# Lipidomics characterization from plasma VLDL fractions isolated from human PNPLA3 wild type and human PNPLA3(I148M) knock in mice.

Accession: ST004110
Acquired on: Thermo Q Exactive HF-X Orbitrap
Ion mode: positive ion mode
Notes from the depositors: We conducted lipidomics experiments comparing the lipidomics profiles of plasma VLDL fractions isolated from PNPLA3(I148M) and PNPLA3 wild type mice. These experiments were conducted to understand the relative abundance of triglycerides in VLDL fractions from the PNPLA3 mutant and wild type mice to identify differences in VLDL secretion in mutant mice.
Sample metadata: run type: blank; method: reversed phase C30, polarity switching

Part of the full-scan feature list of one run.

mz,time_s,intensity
217.1046,61,3.4e6
212.1492,62,9.5e5
215.1253,65,1.4e6
240.1804,65,6.2e5
273.1669,67,1.4e6
251.1853,67,1.3e6
233.0783,67,1.1e6
207.1591,68,7.5e5
299.1098,69,1.4e6
207.1703,75,1.4e6
337.1043,86,2.4e6
332.1489,86,7.1e5
365.1357,107,2.3e6
360.1802,107,8.4e5
343.1538,107,6.0e5
355.9340,111,1.5e6
353.9359,111,3.3e6
431.4207,127,7.6e6
387.3942,131,6.6e5
457.4363,137,5.8e6
380.3370,151,8.7e5
336.3106,152,7.2e5
413.4100,156,5.7e5
330.3363,166,6.1e5
459.4520,185,6.7e6
274.2738,187,1.2e6
415.4257,192,6.7e5
284.2946,194,4.4e6
285.2979,214,9.1e5
354.3000,292,1.1e6
284.2946,312,3.5e6
368.4249,392,9.2e5
540.4472,396,1.1e6
644.4946,400,7.5e5
600.4684,402,8.8e5
688.5208,402,6.6e5
556.4421,406,8.4e5
512.4159,408,7.9e5
746.5625,408,7.4e5
672.5257,410,7.6e5
584.4735,413,1.0e6
658.5102,414,1.4e6
391.2840,418,1.5e6
452.3946,419,7.6e5
496.4208,425,9.4e5
570.4578,426,1.8e6
700.6073,437,9.9e5
718.6466,439,1.0e6
701.6194,441,2.9e7
665.5980,441,2.5e6
683.6086,441,2.3e6
699.6039,441,2.0e6
413.2660,441,2.0e6
725.6079,441,2.0e6
745.6571,441,1.8e6
721.5855,441,1.5e6
790.6862,441,1.0e6
760.6644,441,7.0e5
663.6403,441,6.3e5
679.6355,441,6.0e5
1453.1844,442,6.7e5
723.6013,443,1.5e7
746.6788,443,2.1e6
789.6833,443,1.9e6
666.6014,443,1.5e6
1452.8502,443,8.4e5
739.5733,443,7.6e5
725.6874,443,6.0e5
681.6508,444,1.3e7
703.6307,444,1.0e7
1452.5158,446,6.4e5
436.3577,455,8.0e5
422.3415,469,8.9e5
339.3451,470,6.0e5
1453.5220,496,6.2e5
338.3415,496,2.1e6
1453.8567,501,7.0e5
729.6508,506,9.3e5
360.3234,517,7.2e5
516.4261,568,8.9e5
521.3817,568,6.2e5
393.3388,609,1.3e6
657.5932,619,4.1e6
679.5751,619,3.0e6
745.6571,619,8.0e5
493.4729,623,1.4e6
639.5825,623,9.2e5
637.6244,624,1.2e6
638.6278,626,5.8e5
261.0657,635,5.9e5
705.5909,650,7.2e5
494.4759,667,6.0e5
494.5659,678,2.2e6
544.4574,681,6.1e5
610.5766,684,7.9e5
744.6694,724,1.6e6
743.6779,724,9.2e5
386.3415,724,7.4e5
384.3258,724,7.0e5
685.6245,725,4.4e7
707.6063,725,2.7e7
667.6137,725,8.7e6
773.6882,725,5.0e6
730.6855,725,2.8e6
729.6614,725,2.5e6
727.6722,725,9.4e5
705.5905,725,8.3e5
770.6897,725,8.1e5
758.7136,725,6.1e5
702.6514,725,4.5e6
745.6944,725,7.3e5
859.7619,725,7.0e5
769.6920,725,5.8e5
665.6557,730,1.2e7
647.6481,730,6.8e5
687.6351,731,1.1e7
477.4781,745,6.4e5
261.0657,745,6.8e5
610.1845,746,5.7e5
663.4539,776,1.6e7
522.5973,776,6.3e6
723.5112,776,3.6e6
801.4946,776,1.1e6
687.4422,776,7.3e5
837.5908,778,7.9e5
664.4572,779,8.1e6
680.4806,779,7.0e6
751.5177,779,6.8e6
685.4357,779,5.8e6
726.4624,779,2.2e6
708.5149,779,1.8e6
707.4915,779,1.6e6
747.5233,779,1.1e6
748.5205,780,1.3e6
776.5459,780,5.9e5
724.5150,782,1.7e6
638.6077,789,1.6e6
521.5046,798,1.5e6
261.0656,798,5.7e5
780.6353,820,5.8e5
684.2033,821,2.4e6
735.6377,831,2.6e6
730.6851,831,6.6e5
713.6558,833,2.5e6
665.5824,834,8.8e5
715.6673,836,8.8e5
693.6872,839,7.4e5
537.3951,859,5.9e5
537.5341,866,6.7e5
227.0702,870,9.2e5
1000.9017,871,3.2e6
1027.9127,871,2.4e6
1071.9391,872,4.1e6
1028.9249,872,2.6e6
1021.8309,872,1.5e6
1068.9422,872,1.0e6
1158.0125,872,6.2e5
983.8754,873,6.6e7
1005.8570,873,3.3e7
550.6285,873,9.8e6
1042.9252,873,1.8e6
981.8601,873,1.5e6
1003.8413,873,1.2e6
1041.9288,873,9.2e5
1067.9436,873,6.6e5
963.9066,875,1.4e7
1008.9517,875,7.1e5
666.6395,887,1.2e6
647.5593,887,6.8e5
536.5036,896,8.1e5
758.2221,902,3.3e6
549.5371,927,1.0e6
355.2815,927,8.2e5
1011.9066,942,6.9e5
663.5799,949,1.4e6
641.5979,950,9.6e5
658.6249,950,7.2e5
535.5020,963,2.0e6
505.5092,963,1.5e6
832.2411,971,2.2e6
587.5499,974,1.1e6
565.5661,974,1.0e6
217.1044,983,1.4e6
549.5157,996,9.6e5
246.1012,996,8.5e5
648.5716,997,9.1e5
506.5128,1000,5.9e5
679.5753,1001,1.2e6
508.4911,1011,1.6e6
680.5786,1015,5.8e5
906.2599,1019,2.7e6
907.2605,1019,2.7e6
548.4837,1020,5.9e5
577.5696,1024,1.6e6
552.4776,1027,7.9e5
509.4940,1027,6.8e5
714.6885,1027,6.1e5
691.6113,1028,7.4e6
669.6294,1028,5.7e6
686.6564,1028,4.0e6
